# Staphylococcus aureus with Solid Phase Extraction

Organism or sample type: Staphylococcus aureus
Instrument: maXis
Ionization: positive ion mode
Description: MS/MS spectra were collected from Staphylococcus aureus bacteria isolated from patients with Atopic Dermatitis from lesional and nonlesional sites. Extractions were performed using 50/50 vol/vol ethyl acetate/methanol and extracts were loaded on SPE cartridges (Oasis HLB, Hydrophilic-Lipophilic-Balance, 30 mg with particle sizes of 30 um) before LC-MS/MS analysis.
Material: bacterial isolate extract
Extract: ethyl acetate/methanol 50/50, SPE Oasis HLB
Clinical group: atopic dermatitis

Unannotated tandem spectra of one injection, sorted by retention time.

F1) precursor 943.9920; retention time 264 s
idx	m/z	RelativeIntensity
1	943.9899	1.00
2	461.4938	0.17
3	228.0906	0.14
4	553.0145	0.11
5	360.9179	0.10
6	381.1650	0.10
7	297.1864	0.10
8	748.4869	0.09
9	282.9442	0.08
10	821.3988	0.08

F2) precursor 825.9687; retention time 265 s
idx	m/z	RelativeIntensity
1	825.9647	1.00
2	308.1511	0.19
3	199.1029	0.16
4	357.9114	0.13
5	346.9762	0.13
6	810.6382	0.13
7	166.0874	0.11
8	288.9824	0.11
9	693.9530	0.11
10	213.0925	0.11

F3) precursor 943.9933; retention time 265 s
idx	m/z	RelativeIntensity
1	944.0003	1.00
2	688.7566	0.13
3	269.0849	0.12
4	316.0493	0.12
5	702.0361	0.12
6	156.9329	0.10
7	612.7491	0.10
8	395.2023	0.10
9	886.8778	0.09
10	268.9722	0.08

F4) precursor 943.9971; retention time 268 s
idx	m/z	RelativeIntensity
1	943.9905	1.00
2	199.0935	0.22
3	370.1173	0.20
4	518.2405	0.16
5	866.4664	0.15
6	321.9536	0.15
7	797.0640	0.14
8	397.1690	0.14
9	652.2809	0.14
10	530.0740	0.12

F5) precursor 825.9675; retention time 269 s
idx	m/z	RelativeIntensity
1	263.9059	1.00
2	675.9169	0.81
3	97.0257	0.78
4	358.8876	0.71
5	471.8937	0.70
6	247.8803	0.67
7	308.8943	0.64
8	336.8794	0.63
9	449.9147	0.54
10	469.9144	0.51

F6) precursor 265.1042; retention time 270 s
idx	m/z	RelativeIntensity
1	265.1014	1.00
2	205.0798	0.05
3	142.0896	0.01

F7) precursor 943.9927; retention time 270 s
idx	m/z	RelativeIntensity
1	943.9870	1.00
2	450.0251	0.12
3	536.7487	0.12
4	831.3552	0.11
5	496.9847	0.11
6	842.4823	0.09
7	886.8470	0.09
8	503.8135	0.08
9	444.9721	0.08
10	882.9254	0.07

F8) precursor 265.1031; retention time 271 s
idx	m/z	RelativeIntensity
1	265.1040	1.00
2	249.2047	0.13
3	211.0948	0.07
4	237.0117	0.06
5	247.1454	0.05

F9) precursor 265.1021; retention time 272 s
idx	m/z	RelativeIntensity
1	265.1029	1.00
2	123.0462	0.19
3	248.1997	0.08

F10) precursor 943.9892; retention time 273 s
idx	m/z	RelativeIntensity
1	943.9901	1.00
2	300.2056	0.15
3	419.9817	0.14
4	205.0898	0.13
5	666.1833	0.13
6	502.7918	0.10
7	687.0806	0.10
8	236.1499	0.10
9	866.4837	0.09
10	656.2781	0.08

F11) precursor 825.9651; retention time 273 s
idx	m/z	RelativeIntensity
1	825.9660	1.00
2	357.8977	0.53
3	245.8962	0.40
4	244.8541	0.25
5	469.9118	0.21
6	337.9483	0.17
7	581.9615	0.17
8	493.2601	0.16
9	808.3923	0.15
10	266.8712	0.14

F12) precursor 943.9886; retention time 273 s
idx	m/z	RelativeIntensity
1	943.9915	1.00
2	895.8746	0.12
3	466.2651	0.11
4	903.8909	0.11
5	662.8039	0.08
6	693.9591	0.07
7	784.9127	0.07
8	622.0345	0.07
9	641.1816	0.06
10	831.8217	0.04

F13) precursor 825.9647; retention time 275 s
idx	m/z	RelativeIntensity
1	825.9667	1.00
2	546.9957	0.14
3	464.8869	0.12
4	255.9222	0.12
5	247.8773	0.11
6	662.8459	0.10
7	515.0814	0.10
8	693.9387	0.09
9	433.9291	0.09
10	337.9173	0.09

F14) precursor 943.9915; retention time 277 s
idx	m/z	RelativeIntensity
1	943.9932	1.00
2	623.0186	0.09
3	191.1436	0.08
4	682.7050	0.07
5	651.2592	0.06
6	637.3455	0.05
7	788.9632	0.05
8	309.2504	0.05
9	844.9641	0.03

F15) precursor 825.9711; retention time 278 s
idx	m/z	RelativeIntensity
1	825.9628	1.00
2	467.7249	0.22
3	468.9165	0.19
4	239.0849	0.19
5	241.9294	0.15
6	259.0203	0.14
7	469.9044	0.14
8	489.7686	0.14
9	469.7241	0.14
10	246.8989	0.13

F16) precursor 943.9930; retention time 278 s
idx	m/z	RelativeIntensity
1	943.9837	1.00
2	581.3731	0.10
3	239.1081	0.09
4	551.6832	0.09
5	245.0337	0.09
6	389.2189	0.08
7	847.5975	0.07
8	699.0805	0.07
9	472.9612	0.07
10	412.0772	0.06

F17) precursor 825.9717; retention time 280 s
idx	m/z	RelativeIntensity
1	825.9641	1.00
2	247.8879	0.13
3	437.1704	0.11
4	823.0306	0.11
5	245.8915	0.10
6	227.0793	0.10
7	246.0024	0.10
8	272.9437	0.10
9	469.9229	0.09
10	270.9364	0.09

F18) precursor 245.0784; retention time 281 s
idx	m/z	RelativeIntensity
1	245.0753	1.00
2	206.1971	0.22

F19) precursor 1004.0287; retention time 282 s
idx	m/z	RelativeIntensity
1	943.9825	1.00
2	944.9953	0.28
3	173.0818	0.16
4	469.3133	0.15
5	657.9326	0.15
6	933.4432	0.15
7	174.1243	0.14
8	220.8990	0.12
9	707.2993	0.12
10	923.4580	0.12

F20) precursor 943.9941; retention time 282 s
idx	m/z	RelativeIntensity
1	943.9983	1.00
2	423.3649	0.57
3	600.3847	0.21
4	617.4000	0.17
5	269.1127	0.14
6	129.0585	0.13
7	442.3800	0.13
8	618.4018	0.13
9	589.1785	0.13
10	781.4423	0.12

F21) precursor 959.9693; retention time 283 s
idx	m/z	RelativeIntensity
1	959.9691	1.00
2	601.2114	0.29
3	321.9292	0.21
4	957.9730	0.17
5	761.4140	0.16
6	900.6995	0.15
7	451.9237	0.14
8	332.1389	0.13
9	392.9886	0.13
10	473.2666	0.13

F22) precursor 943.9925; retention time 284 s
idx	m/z	RelativeIntensity
1	943.9978	1.00
2	326.1252	0.11
3	213.1069	0.11
4	294.9275	0.09
5	602.0579	0.08
6	942.2209	0.07
7	942.0044	0.07
8	370.1988	0.07
9	309.2134	0.06
10	873.5384	0.06

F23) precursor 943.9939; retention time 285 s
idx	m/z	RelativeIntensity
1	943.9982	1.00
2	129.1014	0.18
3	299.2508	0.13
4	902.0117	0.13
5	155.0649	0.13
6	383.1809	0.12
7	830.2801	0.12
8	273.2293	0.10
9	278.8794	0.09
10	312.8092	0.09

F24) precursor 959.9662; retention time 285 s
idx	m/z	RelativeIntensity
1	959.9703	1.00
2	957.9729	0.14
3	940.9851	0.12
4	684.3187	0.12
5	244.9188	0.10
6	567.2721	0.10
7	644.0218	0.10
8	896.9546	0.10
9	523.9575	0.09
10	957.0236	0.09

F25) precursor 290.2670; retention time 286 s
idx	m/z	RelativeIntensity
1	290.2659	1.00
2	241.8542	0.11
3	242.2630	0.08
4	273.2669	0.08
5	243.2504	0.07
6	212.9528	0.04

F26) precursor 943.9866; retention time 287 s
idx	m/z	RelativeIntensity
1	943.9976	1.00
2	359.1300	0.12
3	529.0815	0.10
4	630.0478	0.10
5	922.0183	0.09
6	789.9983	0.08
7	611.0655	0.07
8	850.1704	0.07
9	794.1075	0.06
10	380.8683	0.06

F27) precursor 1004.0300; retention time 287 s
idx	m/z	RelativeIntensity
1	943.9875	1.00
2	944.9792	0.56
3	155.0717	0.30
4	312.1369	0.21
5	368.2672	0.19
6	225.9633	0.18
7	218.8694	0.17
8	720.0978	0.17
9	988.0281	0.15
10	281.0856	0.14

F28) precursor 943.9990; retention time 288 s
idx	m/z	RelativeIntensity
1	944.0009	1.00
2	222.8822	0.11
3	415.1008	0.11
4	317.0919	0.11
5	938.9478	0.10
6	304.0746	0.09
7	375.8683	0.08
8	305.0837	0.07
9	650.3104	0.06
10	344.0679	0.05

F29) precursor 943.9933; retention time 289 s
idx	m/z	RelativeIntensity
1	943.9937	1.00
2	263.0671	0.11
3	337.2040	0.07
4	155.0539	0.07
5	155.0730	0.07
6	375.9239	0.07
7	497.2419	0.07
8	925.9581	0.07
9	420.9330	0.04
10	604.9589	0.04

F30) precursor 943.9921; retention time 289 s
idx	m/z	RelativeIntensity
1	943.9921	1.00
2	426.4814	0.21
3	344.1824	0.19
4	294.8485	0.15
5	236.8584	0.14
6	544.8662	0.10
7	320.9584	0.10
8	282.0477	0.09
9	613.0318	0.08

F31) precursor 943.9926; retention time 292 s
idx	m/z	RelativeIntensity
1	794.8918	1.00
2	634.4088	0.92
3	155.0685	0.87
4	770.7408	0.71
5	432.0487	0.63
6	205.0902	0.62
7	337.1960	0.62
8	571.3259	0.58
9	695.0378	0.50
10	873.4178	0.48

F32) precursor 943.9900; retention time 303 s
idx	m/z	RelativeIntensity
1	943.9951	1.00
2	480.9994	0.12
3	177.1023	0.10
4	458.9579	0.09
5	502.0185	0.08
6	387.1951	0.08
7	570.1962	0.08
8	387.1251	0.07
9	543.4575	0.07

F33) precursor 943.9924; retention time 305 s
idx	m/z	RelativeIntensity
1	943.9838	1.00
2	792.8063	0.23
3	264.1306	0.16
4	635.3102	0.15
5	342.0148	0.14
6	360.2313	0.12
7	917.5126	0.11
8	269.1593	0.10
9	922.0023	0.09
10	583.3024	0.07

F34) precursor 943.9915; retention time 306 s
idx	m/z	RelativeIntensity
1	943.9998	1.00
2	381.0386	0.20
3	524.9218	0.17
4	127.0695	0.17
5	340.2343	0.13
6	786.9534	0.11
7	473.9549	0.10
8	415.8928	0.09
9	880.0220	0.05

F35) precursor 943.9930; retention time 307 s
idx	m/z	RelativeIntensity
1	943.9982	1.00
2	348.1641	0.15
3	721.0228	0.14
4	768.5062	0.11
5	363.1204	0.11
6	383.1710	0.11
7	810.5077	0.11
8	901.8094	0.10
9	461.7531	0.10
10	735.2314	0.10

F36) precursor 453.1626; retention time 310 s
idx	m/z	RelativeIntensity
1	453.1620	1.00
2	413.2568	0.12
3	155.0649	0.10
4	305.1919	0.10
5	351.0969	0.08
6	313.8152	0.04

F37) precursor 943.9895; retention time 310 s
idx	m/z	RelativeIntensity
1	943.9897	1.00
2	920.7531	0.11
3	604.9435	0.10
4	790.0569	0.09
5	491.8500	0.08
6	542.0834	0.08
7	838.9629	0.08
8	563.3793	0.07
9	545.1092	0.07
10	616.0602	0.07

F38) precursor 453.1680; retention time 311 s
idx	m/z	RelativeIntensity
1	453.1701	1.00
2	162.9119	0.11
3	450.1453	0.11
4	434.1682	0.09
5	339.8262	0.04

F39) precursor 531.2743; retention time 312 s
idx	m/z	RelativeIntensity
1	119.0844	1.00
2	263.1249	0.27
3	531.2752	0.20
4	398.2035	0.09
5	133.0638	0.09
6	264.1324	0.09
7	134.0652	0.08
8	120.0858	0.06
9	437.1932	0.06
10	157.0397	0.04

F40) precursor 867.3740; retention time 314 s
idx	m/z	RelativeIntensity
1	453.1639	1.00
2	454.1670	0.16
3	455.1609	0.10
4	453.1078	0.04
5	438.2000	0.04
6	437.1983	0.03
7	280.9925	0.03
8	503.1378	0.03
9	451.2649	0.03
10	486.9335	0.02

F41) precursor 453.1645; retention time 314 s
idx	m/z	RelativeIntensity
1	413.2686	1.00
2	392.3015	0.98
3	335.1910	0.84
4	339.2025	0.82
5	246.9368	0.68
6	409.6855	0.54
7	367.8762	0.42
8	444.6954	0.34

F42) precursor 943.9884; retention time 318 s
idx	m/z	RelativeIntensity
1	943.9844	1.00
2	104.0415	0.18
3	303.0798	0.14
4	629.2570	0.12
5	460.1144	0.11
6	554.9973	0.11
7	609.0173	0.10
8	247.1514	0.09
9	859.0125	0.09
10	645.0150	0.07

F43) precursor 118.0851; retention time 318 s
idx	m/z	RelativeIntensity
1	118.0841	1.00
2	88.1875	0.20
3	91.0541	0.12

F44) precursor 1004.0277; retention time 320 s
idx	m/z	RelativeIntensity
1	943.9899	1.00
2	944.9955	0.19
3	359.1254	0.17
4	590.3545	0.15
5	230.9904	0.14
6	217.0881	0.12
7	125.0536	0.12
8	383.1211	0.12
9	453.1106	0.12
10	741.7017	0.12

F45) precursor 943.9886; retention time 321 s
idx	m/z	RelativeIntensity
1	943.9896	1.00
2	624.7878	0.16
3	199.0944	0.13
4	437.1917	0.09
5	493.1954	0.09
6	767.3073	0.08
7	857.2336	0.08
8	940.0085	0.07
9	813.4510	0.07
10	401.2102	0.05

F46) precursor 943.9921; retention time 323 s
idx	m/z	RelativeIntensity
1	943.9922	1.00
2	625.4309	0.19
3	744.9727	0.15
4	672.3834	0.13
5	428.8756	0.12
6	570.3776	0.12
7	850.9597	0.11
8	900.9768	0.11
9	586.0936	0.10
10	725.9710	0.09

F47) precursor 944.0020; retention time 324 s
idx	m/z	RelativeIntensity
1	943.9946	1.00
2	396.9934	0.17
3	725.8131	0.17
4	284.0189	0.13
5	315.2252	0.12
6	155.0655	0.12
7	441.3647	0.12
8	927.3801	0.10
9	475.2001	0.09
10	626.0860	0.08

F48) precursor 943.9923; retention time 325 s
idx	m/z	RelativeIntensity
1	944.0021	1.00
2	173.0819	0.08
3	282.0457	0.07
4	213.0862	0.06
5	789.9833	0.06
6	876.1404	0.06
7	482.7774	0.05
8	553.6340	0.04
9	636.9863	0.04
10	941.7324	0.04

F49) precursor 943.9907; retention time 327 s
idx	m/z	RelativeIntensity
1	943.9855	1.00
2	770.3075	0.13
3	523.0978	0.11
4	644.0018	0.11
5	882.1256	0.11
6	509.2551	0.10
7	352.8782	0.10
8	361.6839	0.08
9	572.0260	0.08
10	242.8645	0.08

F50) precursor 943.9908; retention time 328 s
idx	m/z	RelativeIntensity
1	943.9874	1.00
2	637.1804	0.24
3	234.8658	0.24
4	541.7847	0.21
5	224.1412	0.18
6	147.0529	0.18
7	347.1049	0.17
8	664.3030	0.17
9	425.1415	0.15
10	489.3235	0.13

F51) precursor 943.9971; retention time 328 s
idx	m/z	RelativeIntensity
1	943.9953	1.00
2	344.9827	0.19
3	320.2572	0.14
4	374.2809	0.13
5	480.1572	0.11
6	589.0652	0.11
7	583.1274	0.10
8	556.2367	0.10
9	941.3585	0.10
10	490.9134	0.09

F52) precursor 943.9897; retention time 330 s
idx	m/z	RelativeIntensity
1	943.9864	1.00
2	440.9236	0.08
3	839.0672	0.07
4	941.3146	0.06
5	560.7335	0.05
6	697.0454	0.04

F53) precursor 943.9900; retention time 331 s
idx	m/z	RelativeIntensity
1	167.0716	1.00
2	606.1196	0.91
3	388.1511	0.85
4	382.1953	0.77
5	582.9262	0.75
6	609.8493	0.75
7	557.3057	0.64
8	619.0004	0.62
9	825.5074	0.59
10	902.1862	0.59

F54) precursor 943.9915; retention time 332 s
idx	m/z	RelativeIntensity
1	943.9903	1.00
2	401.0519	0.11
3	921.0508	0.11
4	561.2128	0.10
5	204.0203	0.09
6	526.1487	0.09
7	489.7843	0.08
8	658.5878	0.07
9	787.3546	0.07
10	873.3000	0.07

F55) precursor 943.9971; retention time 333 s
idx	m/z	RelativeIntensity
1	943.9879	1.00
2	407.2011	0.17
3	170.0892	0.15
4	374.1109	0.14
5	317.2209	0.13
6	376.1910	0.12
7	904.0275	0.12
8	166.0795	0.11
9	314.8144	0.11
10	649.0500	0.10

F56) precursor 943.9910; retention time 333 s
idx	m/z	RelativeIntensity
1	943.9867	1.00
2	351.9003	0.19
3	771.0229	0.18
4	455.9920	0.17
5	663.0863	0.17
6	306.9944	0.15
7	451.2005	0.14
8	602.9997	0.13
9	311.0862	0.12
10	207.1106	0.11

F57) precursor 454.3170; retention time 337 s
idx	m/z	RelativeIntensity
1	454.3115	1.00
2	354.2223	0.18
3	195.1334	0.12
4	156.1348	0.08
5	314.1995	0.08
6	299.2596	0.07
7	411.1503	0.06
8	407.0138	0.04
9	297.1479	0.04

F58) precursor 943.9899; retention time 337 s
idx	m/z	RelativeIntensity
1	944.0018	1.00
2	296.0370	0.15
3	543.9905	0.13
4	476.2646	0.13
5	768.4463	0.13
6	219.0266	0.12
7	278.1107	0.12
8	511.1326	0.11
9	585.1383	0.10
10	527.0830	0.09

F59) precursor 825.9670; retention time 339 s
idx	m/z	RelativeIntensity
1	825.9670	1.00
2	693.9581	0.19
3	525.2992	0.16
4	246.8706	0.14
5	547.0912	0.14
6	470.9056	0.14
7	355.9059	0.14
8	197.0728	0.13
9	400.0187	0.13
10	233.0645	0.12

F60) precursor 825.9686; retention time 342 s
idx	m/z	RelativeIntensity
1	825.9661	1.00
2	299.0510	0.22
3	272.9301	0.19
4	359.9262	0.19
5	199.9689	0.13
6	280.2661	0.12
7	299.9261	0.12
8	321.9218	0.12
9	541.1113	0.12
10	632.9830	0.12

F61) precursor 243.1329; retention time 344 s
idx	m/z	RelativeIntensity
1	243.1301	1.00
2	203.0209	0.16

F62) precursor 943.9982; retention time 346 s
idx	m/z	RelativeIntensity
1	943.9928	1.00
2	415.1221	0.11
3	825.4139	0.11
4	422.1359	0.10
5	437.1957	0.10
6	804.8560	0.10
7	774.9128	0.09
8	827.4289	0.07
9	579.5367	0.06
10	739.4558	0.06

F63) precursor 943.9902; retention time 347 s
idx	m/z	RelativeIntensity
1	943.9948	1.00
2	390.8711	0.14
3	529.3306	0.12
4	246.1376	0.11
5	885.1232	0.10
6	403.1487	0.09
7	688.9760	0.09
8	936.0410	0.09
9	643.9970	0.09
10	298.8472	0.08

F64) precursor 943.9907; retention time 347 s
idx	m/z	RelativeIntensity
1	943.9865	1.00
2	808.7427	0.19
3	610.9520	0.17
4	565.9545	0.16
5	815.0275	0.16
6	174.8779	0.15
7	410.8959	0.15
8	523.4523	0.14
9	745.5142	0.14
10	550.9081	0.12

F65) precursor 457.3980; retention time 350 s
idx	m/z	RelativeIntensity
1	457.3976	1.00
2	398.3182	0.38
3	339.2190	0.12
4	399.3259	0.09
5	116.0702	0.09
6	158.0746	0.09
7	363.0096	0.08
8	372.9615	0.07
9	217.1577	0.07
10	441.3871	0.06

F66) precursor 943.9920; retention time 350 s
idx	m/z	RelativeIntensity
1	943.9969	1.00
2	453.1852	0.11
3	758.1232	0.11
4	263.1432	0.09
5	644.0113	0.09
6	208.0802	0.08
7	747.4626	0.05
8	857.0586	0.05
9	873.3755	0.05
10	941.5077	0.04

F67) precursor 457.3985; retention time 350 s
idx	m/z	RelativeIntensity
1	457.3995	1.00
2	378.2414	0.23
3	398.3230	0.22
4	353.3171	0.19
5	234.8706	0.17
6	268.1965	0.17
7	435.0264	0.16
8	168.1392	0.15
9	248.9959	0.14
10	364.9296	0.14

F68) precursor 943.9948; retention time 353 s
idx	m/z	RelativeIntensity
1	943.9992	1.00
2	611.4429	0.15
3	326.9759	0.14
4	317.8900	0.14
5	320.8574	0.12
6	344.1685	0.12
7	536.3190	0.12
8	295.1483	0.11
9	500.1368	0.10
10	816.9586	0.10

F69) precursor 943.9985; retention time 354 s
idx	m/z	RelativeIntensity
1	943.9931	1.00
2	833.6714	0.17
3	878.4297	0.15
4	796.4028	0.14
5	836.3478	0.12
6	283.1455	0.12
7	203.9479	0.12
8	942.2960	0.11
9	585.2400	0.11
10	673.9733	0.11

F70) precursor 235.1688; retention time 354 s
idx	m/z	RelativeIntensity
1	235.1664	1.00
2	117.9941	0.09

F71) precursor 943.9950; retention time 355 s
idx	m/z	RelativeIntensity
1	943.9888	1.00
2	221.1133	0.14
3	513.3200	0.13
4	351.1911	0.07
5	623.5635	0.06
6	833.2230	0.06
7	827.8270	0.06
8	941.2130	0.05
9	917.0092	0.05
10	590.9058	0.05

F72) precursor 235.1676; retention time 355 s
idx	m/z	RelativeIntensity
1	235.1712	1.00
2	234.0692	0.20
3	235.1024	0.20
4	235.1390	0.19

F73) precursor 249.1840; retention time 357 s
idx	m/z	RelativeIntensity
1	249.1806	1.00
2	194.1228	0.13
3	124.0923	0.10
4	193.1243	0.08
5	208.9744	0.08
6	192.1111	0.05

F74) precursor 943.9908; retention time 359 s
idx	m/z	RelativeIntensity
1	943.9931	1.00
2	139.0461	0.19
3	112.0499	0.12
4	739.4459	0.12
5	942.4551	0.10
6	682.9681	0.09
7	850.6210	0.09
8	485.0340	0.09
9	426.1218	0.08
10	687.6833	0.08

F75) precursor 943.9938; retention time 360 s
idx	m/z	RelativeIntensity
1	943.9892	1.00
2	264.9735	0.13
3	290.0673	0.13
4	550.7343	0.11
5	209.0736	0.10
6	363.1716	0.10
7	710.3088	0.10
8	277.1374	0.09
9	426.0316	0.09
10	340.9116	0.09

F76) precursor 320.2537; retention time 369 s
idx	m/z	RelativeIntensity
1	320.2524	1.00
2	225.0042	0.14

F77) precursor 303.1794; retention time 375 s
idx	m/z	RelativeIntensity
1	303.1779	1.00
2	221.0999	0.18
3	238.1014	0.13
4	153.0051	0.11
5	237.0906	0.11
6	171.0210	0.09
7	202.9406	0.08
8	219.0853	0.08
9	301.1409	0.08
10	234.0698	0.07

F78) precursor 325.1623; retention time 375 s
idx	m/z	RelativeIntensity
1	237.0962	1.00
2	171.0097	0.64
3	283.3167	0.63
4	282.8594	0.49
5	304.1732	0.46
6	209.0639	0.45
7	303.1801	0.45
8	323.1429	0.43
9	100.0678	0.32
10	139.1458	0.27

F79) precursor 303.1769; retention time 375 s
idx	m/z	RelativeIntensity
1	303.1772	1.00
2	301.1329	0.24
3	137.0062	0.14
4	171.0186	0.11
5	221.0959	0.11
6	135.0011	0.10
7	285.1740	0.04

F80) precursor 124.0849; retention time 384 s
idx	m/z	RelativeIntensity
1	124.0854	1.00
2	123.0765	0.22
3	124.0440	0.11

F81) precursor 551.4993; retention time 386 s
idx	m/z	RelativeIntensity
1	551.4912	1.00
2	95.0682	0.21
3	465.2419	0.19
4	398.8916	0.18
5	253.9097	0.17
6	123.1186	0.16
7	95.0803	0.15
8	216.9248	0.15
9	325.2347	0.14
10	97.1015	0.13

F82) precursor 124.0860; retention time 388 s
idx	m/z	RelativeIntensity
1	124.0845	1.00
2	115.9654	0.20

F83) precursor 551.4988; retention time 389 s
idx	m/z	RelativeIntensity
1	551.5008	1.00
2	151.1445	0.33
3	117.9607	0.29
4	433.8165	0.25
5	327.2420	0.23
6	179.1745	0.22
7	494.7284	0.22
8	490.3072	0.20
9	203.1029	0.19
10	259.1784	0.18

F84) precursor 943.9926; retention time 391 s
idx	m/z	RelativeIntensity
1	943.9819	1.00
2	325.2278	0.14
3	767.4803	0.10
4	325.2480	0.10
5	840.7051	0.08
6	925.3377	0.08
7	604.7907	0.06
8	909.4319	0.06
9	609.0218	0.05
10	940.9734	0.04

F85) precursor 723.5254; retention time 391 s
idx	m/z	RelativeIntensity
1	551.5018	1.00
2	552.5034	0.59
3	551.4142	0.10
4	299.2529	0.09
5	328.3009	0.08
6	553.4932	0.07
7	151.1435	0.06
8	97.0988	0.06
9	553.5296	0.06
10	553.4390	0.05

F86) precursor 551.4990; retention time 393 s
idx	m/z	RelativeIntensity
1	551.5029	1.00
2	527.0281	0.10
3	545.9551	0.09
4	137.1311	0.08
5	258.9581	0.07
6	326.2428	0.07
7	217.9975	0.07
8	240.8902	0.07
9	373.0525	0.07
10	526.9858	0.06

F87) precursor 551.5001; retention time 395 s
idx	m/z	RelativeIntensity
1	551.5026	1.00
2	179.1195	0.15
3	111.1196	0.14
4	355.1920	0.14
5	388.8252	0.12
6	270.1151	0.11
7	306.9406	0.05
8	495.1501	0.04

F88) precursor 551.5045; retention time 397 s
idx	m/z	RelativeIntensity
1	551.4976	1.00
2	474.7117	0.14
3	228.8597	0.13
4	348.8464	0.13
5	348.2267	0.11
6	275.0466	0.08
7	207.2005	0.04

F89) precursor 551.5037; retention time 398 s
idx	m/z	RelativeIntensity
1	551.4992	1.00
2	95.0860	0.24
3	166.1658	0.16
4	308.2549	0.14
5	299.9184	0.13
6	125.1300	0.13
7	85.9987	0.12
8	512.2844	0.11
9	275.0326	0.10
10	327.1607	0.09

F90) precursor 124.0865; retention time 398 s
idx	m/z	RelativeIntensity
1	124.0830	1.00
2	113.9615	0.17

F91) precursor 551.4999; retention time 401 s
idx	m/z	RelativeIntensity
1	551.5021	1.00
2	234.0790	0.23
3	109.0993	0.18
4	115.9613	0.15
5	97.0999	0.12
6	95.0828	0.12
7	209.9245	0.09
8	454.9150	0.08
9	225.2214	0.08

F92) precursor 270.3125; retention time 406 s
idx	m/z	RelativeIntensity
1	111.0763	1.00

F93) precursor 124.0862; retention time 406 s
idx	m/z	RelativeIntensity
1	124.0875	1.00
2	97.0638	0.13

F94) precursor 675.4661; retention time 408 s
idx	m/z	RelativeIntensity
1	675.4655	1.00
2	124.0885	0.25
3	453.2888	0.21
4	299.0661	0.20
5	271.9694	0.19
6	361.1807	0.17
7	441.2964	0.15
8	298.1682	0.15
9	299.1451	0.14
10	226.9525	0.13

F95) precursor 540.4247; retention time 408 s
idx	m/z	RelativeIntensity
1	540.4313	1.00
2	340.3181	0.87
3	341.3169	0.22
4	283.2609	0.20
5	341.3431	0.15
6	340.2771	0.13
7	352.1379	0.13
8	498.4953	0.11
9	123.1142	0.10
10	443.0654	0.10

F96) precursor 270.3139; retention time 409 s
idx	m/z	RelativeIntensity
1	270.3142	1.00
2	141.1276	0.07

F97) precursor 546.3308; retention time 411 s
idx	m/z	RelativeIntensity
1	487.2993	1.00
2	375.1662	0.68
3	319.1111	0.34
4	263.0423	0.23
5	431.2354	0.18
6	376.1676	0.17
7	432.2421	0.14
8	488.2813	0.11
9	333.1351	0.09
10	264.0481	0.08

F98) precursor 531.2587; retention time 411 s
idx	m/z	RelativeIntensity
1	531.2618	1.00
2	515.2500	0.11
3	485.5824	0.10
4	263.0483	0.10
5	445.1859	0.09
6	311.3020	0.07
7	488.2883	0.07
8	436.9811	0.07
9	487.2921	0.07
10	515.9811	0.06

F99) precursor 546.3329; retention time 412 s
idx	m/z	RelativeIntensity
1	487.2955	1.00
2	488.2971	0.67
3	431.2306	0.58
4	319.1053	0.47
5	375.1660	0.40
6	263.0468	0.37
7	489.3106	0.14
8	264.0464	0.14
9	376.1672	0.13
10	432.2343	0.12

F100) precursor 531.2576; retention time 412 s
idx	m/z	RelativeIntensity
1	531.2607	1.00
2	431.2375	0.20
3	311.2915	0.18
4	140.0662	0.18
5	487.3032	0.14
6	488.2895	0.14
7	375.1700	0.13
8	263.0432	0.13
9	463.1899	0.12
10	487.2443	0.11

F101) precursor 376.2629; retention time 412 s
idx	m/z	RelativeIntensity
1	230.1524	1.00
2	159.1222	0.61
3	145.1019	0.52
4	319.1587	0.23
5	204.1806	0.21
6	86.0554	0.20
7	146.1051	0.20
8	230.1118	0.20
9	291.2035	0.20
10	376.2589	0.20

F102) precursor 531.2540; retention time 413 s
idx	m/z	RelativeIntensity
1	531.2589	1.00
2	488.2959	0.14
3	263.0556	0.12
4	492.8238	0.10
5	458.3211	0.08
6	375.1842	0.08
7	469.2256	0.07
8	487.2935	0.07
9	432.2296	0.06
10	486.0392	0.06

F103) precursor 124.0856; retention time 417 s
idx	m/z	RelativeIntensity
1	124.0853	1.00
2	123.1012	0.08
3	124.3866	0.04

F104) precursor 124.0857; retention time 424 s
idx	m/z	RelativeIntensity
1	124.0857	1.00
2	124.0390	0.21
3	123.0852	0.09
4	123.9607	0.08

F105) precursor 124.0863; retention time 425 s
idx	m/z	RelativeIntensity
1	124.0858	1.00
2	124.0487	0.18
3	123.0855	0.13
4	123.1147	0.09
5	123.9329	0.05

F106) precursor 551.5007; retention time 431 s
idx	m/z	RelativeIntensity
1	551.5014	1.00
2	239.2366	0.14
3	209.0527	0.14
4	95.0828	0.12
5	175.1272	0.08
6	283.2727	0.07
7	223.0942	0.07
8	343.1861	0.06
9	549.2897	0.06
10	309.7391	0.06

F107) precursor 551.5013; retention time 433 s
idx	m/z	RelativeIntensity
1	551.4986	1.00
2	111.1141	0.12
3	354.2617	0.12
4	311.2507	0.10
5	179.1734	0.08
6	287.0919	0.08
7	545.4226	0.07
8	511.2531	0.06
9	253.8837	0.06
10	110.9836	0.03

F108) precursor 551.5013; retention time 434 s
idx	m/z	RelativeIntensity
1	551.4991	1.00
2	124.1305	0.15
3	205.1291	0.09
4	95.0811	0.08
5	283.0164	0.06
6	198.0718	0.06
7	267.1195	0.06
8	179.1830	0.04
9	465.3494	0.04

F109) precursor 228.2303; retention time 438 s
idx	m/z	RelativeIntensity
1	228.2301	1.00
2	95.0816	0.13

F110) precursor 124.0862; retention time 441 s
idx	m/z	RelativeIntensity
1	124.0838	1.00
2	101.6173	0.03

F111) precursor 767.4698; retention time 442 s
idx	m/z	RelativeIntensity
1	198.9717	1.00
2	767.4781	0.68
3	177.0057	0.13
4	560.9682	0.12
5	399.2153	0.12
6	299.2473	0.11
7	423.1778	0.11
8	225.0682	0.10
9	216.9895	0.10
10	437.1818	0.08

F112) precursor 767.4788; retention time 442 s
idx	m/z	RelativeIntensity
1	767.4824	1.00
2	198.9738	0.62
3	194.9968	0.11
4	764.5026	0.11
5	693.4403	0.10
6	315.2248	0.10
7	474.9388	0.08
8	451.2161	0.07
9	497.2388	0.07
10	503.2920	0.07

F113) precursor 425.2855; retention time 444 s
idx	m/z	RelativeIntensity
1	425.2855	1.00
2	206.9904	0.04
3	199.0569	0.03
4	277.1420	0.02
5	394.9869	0.02
6	208.1128	0.02
7	407.3081	0.02
8	420.0318	0.01

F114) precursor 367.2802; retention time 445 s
idx	m/z	RelativeIntensity
1	367.2752	1.00
2	224.1722	0.14
3	263.0892	0.13
4	352.1402	0.10
5	311.1846	0.08
6	145.9498	0.04

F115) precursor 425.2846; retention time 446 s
idx	m/z	RelativeIntensity
1	425.2862	1.00
2	80.9436	0.05
3	423.3294	0.04
4	293.2395	0.04
5	329.0098	0.03
6	423.1969	0.02
7	304.9864	0.02

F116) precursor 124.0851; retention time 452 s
idx	m/z	RelativeIntensity
1	124.0853	1.00
2	123.0893	0.14
3	124.1903	0.07
4	124.1176	0.03

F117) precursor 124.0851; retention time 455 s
idx	m/z	RelativeIntensity
1	124.0854	1.00
2	83.0598	0.08

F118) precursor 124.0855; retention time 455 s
idx	m/z	RelativeIntensity
1	124.0875	1.00
2	123.0893	0.21
3	124.0404	0.06
4	124.2362	0.05
